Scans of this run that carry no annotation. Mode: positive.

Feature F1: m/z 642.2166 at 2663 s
- large [above 30% of base peak]: 204.088 172.116 116.053
- medium [10-30%]: 561.372 236.059 233.032
- small [below 10%]: 343.058 300.082 289.301 272.729 189.990

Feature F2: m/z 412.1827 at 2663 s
- large [above 30% of base peak]: 172.116 118.049 116.053
- medium [10-30%]: 206.083 204.087 174.111 173.119 117.057 59.991
- small [below 10%]: 301.140 297.675 263.953 175.115 173.132 148.025 128.144 89.042 81.928 61.987 58.074

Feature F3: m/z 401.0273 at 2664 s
- large [above 30% of base peak]: 189.991
- medium [10-30%]: 311.296 234.041
- small [below 10%]: 359.733 190.995 185.114 127.085 96.989 79.992 56.035 54.962

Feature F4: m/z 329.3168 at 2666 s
- large [above 30% of base peak]: 268.264 98.985
- small [below 10%]: 249.099 231.903 228.116 181.110 174.993

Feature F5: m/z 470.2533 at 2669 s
- large [above 30% of base peak]: 172.116 116.053
- medium [10-30%]: 286.036 156.139
- small [below 10%]: 404.183 302.065 208.860 128.144 72.952

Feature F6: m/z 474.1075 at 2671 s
- large [above 30% of base peak]: 172.116 116.053
- medium [10-30%]: 474.108 174.112 173.119 128.144
- small [below 10%]: 383.935 288.034 236.758 165.065 118.049 117.057

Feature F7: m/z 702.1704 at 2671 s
- large [above 30% of base peak]: 466.111 172.116 116.053
- small [below 10%]: 527.945 450.819 236.058 129.120 111.117

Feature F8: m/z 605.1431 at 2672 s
- large [above 30% of base peak]: 605.143
- medium [10-30%]: 172.116 116.053
- small [below 10%]: 549.084 434.030 398.241 219.028 213.145

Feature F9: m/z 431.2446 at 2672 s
- large [above 30% of base peak]: 227.078 172.116 116.053
- medium [10-30%]: 98.985
- small [below 10%]: 391.104 311.296 286.063 228.080 204.088 173.119 119.103 117.056 115.993 92.963

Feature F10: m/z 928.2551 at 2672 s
- large [above 30% of base peak]: 172.116
- medium [10-30%]: 174.111 173.119 128.144
- small [below 10%]: 710.708 641.091 519.079 518.083 517.084 368.115 332.011 314.000 138.990 129.146

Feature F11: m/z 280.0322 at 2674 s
- large [above 30% of base peak]: 149.024
- medium [10-30%]: 264.093 204.088 172.076 150.027 57.071
- small [below 10%]: 236.059 172.115 157.089 89.043 55.055 53.079

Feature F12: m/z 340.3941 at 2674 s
- large [above 30% of base peak]: 340.394
- small [below 10%]: 95.086 67.949 62.913 50.072

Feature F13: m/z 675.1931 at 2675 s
- large [above 30% of base peak]: 471.108 470.104 172.116
- medium [10-30%]: 472.099 469.108 468.107 116.053
- small [below 10%]: 437.727 423.864 413.006 258.161 150.947 128.144

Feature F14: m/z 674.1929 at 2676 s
- large [above 30% of base peak]: 470.104 469.109 468.107 172.116
- medium [10-30%]: 471.104 116.053
- small [below 10%]: 559.847 467.112 368.861 345.080 286.034 201.172 128.143

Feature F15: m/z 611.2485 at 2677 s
- large [above 30% of base peak]: 172.116 116.053
- medium [10-30%]: 236.060 204.088
- small [below 10%]: 130.069 128.144 89.043

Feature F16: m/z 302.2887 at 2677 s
- large [above 30% of base peak]: 241.236 240.232

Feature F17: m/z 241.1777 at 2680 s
- large [above 30% of base peak]: 241.178
- medium [10-30%]: 57.071
- small [below 10%]: 225.791 144.824 95.086 71.086

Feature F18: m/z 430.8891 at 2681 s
- large [above 30% of base peak]: 311.295 227.078 172.116 116.053 98.985
- medium [10-30%]: 312.298
- small [below 10%]: 313.206 208.954 204.088 75.000 63.009

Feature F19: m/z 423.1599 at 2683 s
- large [above 30% of base peak]: 203.077 189.991
- medium [10-30%]: 235.049 234.041 202.069 188.053
- small [below 10%]: 220.024 219.017 204.081 190.994 171.105 57.071

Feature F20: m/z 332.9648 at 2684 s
- large [above 30% of base peak]: 332.965 166.986
- medium [10-30%]: 91.055
- small [below 10%]: 264.045 257.022 240.268 209.049 197.949 185.114 171.100 167.989 158.948 57.071 52.981

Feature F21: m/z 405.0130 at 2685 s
- large [above 30% of base peak]: 238.027 236.030
- medium [10-30%]: 237.033
- small [below 10%]: 384.235 325.272 239.031 223.914 218.262 213.146 133.086 130.960 71.086 57.071

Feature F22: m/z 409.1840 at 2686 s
- large [above 30% of base peak]: 204.088 172.116 116.053 57.071
- medium [10-30%]: 59.991
- small [below 10%]: 173.119 155.935 128.144 117.057 98.023 89.043 55.055

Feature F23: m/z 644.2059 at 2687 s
- large [above 30% of base peak]: 172.116 116.053 57.071
- medium [10-30%]: 204.088 59.991
- small [below 10%]: 531.154 493.758 373.177 236.060 223.959 205.090 161.802 62.990

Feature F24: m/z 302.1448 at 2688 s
- large [above 30% of base peak]: 240.233
- medium [10-30%]: 241.236
- small [below 10%]: 302.145 242.239 171.014 109.102 95.086 71.086 57.071

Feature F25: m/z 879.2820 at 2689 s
- large [above 30% of base peak]: 471.106 172.116 116.053
- medium [10-30%]: 472.107 286.036 128.144
- small [below 10%]: 754.813 696.428 268.025 208.077 173.119

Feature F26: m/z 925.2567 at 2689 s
- large [above 30% of base peak]: 172.116 116.053
- medium [10-30%]: 128.144
- small [below 10%]: 517.081 332.011 330.013 314.000 312.001 174.111 173.120 118.049 117.056 67.949

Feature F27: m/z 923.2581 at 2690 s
- large [above 30% of base peak]: 172.116
- medium [10-30%]: 515.082 330.012 312.001 128.144
- small [below 10%]: 777.098 516.082 204.086 173.119

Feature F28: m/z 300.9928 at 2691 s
- large [above 30% of base peak]: 300.993 240.233
- small [below 10%]: 282.280 245.078 241.236 165.978 130.159 83.086 81.071 71.086

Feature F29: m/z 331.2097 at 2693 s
- large [above 30% of base peak]: 331.210
- medium [10-30%]: 98.985
- small [below 10%]: 314.968 269.269 240.269 166.986 108.044 106.078 106.033 90.097

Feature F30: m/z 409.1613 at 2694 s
- large [above 30% of base peak]: 204.082 203.077 172.116 116.053 57.071
- medium [10-30%]: 205.071 59.991
- small [below 10%]: 237.045 236.052 235.048 206.076 202.069 189.056 188.052 173.119 133.086 130.159 128.144 117.056 102.007 89.042

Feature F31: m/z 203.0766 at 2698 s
- large [above 30% of base peak]: 203.077 188.053
- small [below 10%]: 189.057 177.132 172.120 169.089 168.081 162.008 157.050 143.997 125.096 102.971 84.960 62.918 55.055

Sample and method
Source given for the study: environmental samples
Material: fracking fluid
Method: amino acid targeted analysis
Data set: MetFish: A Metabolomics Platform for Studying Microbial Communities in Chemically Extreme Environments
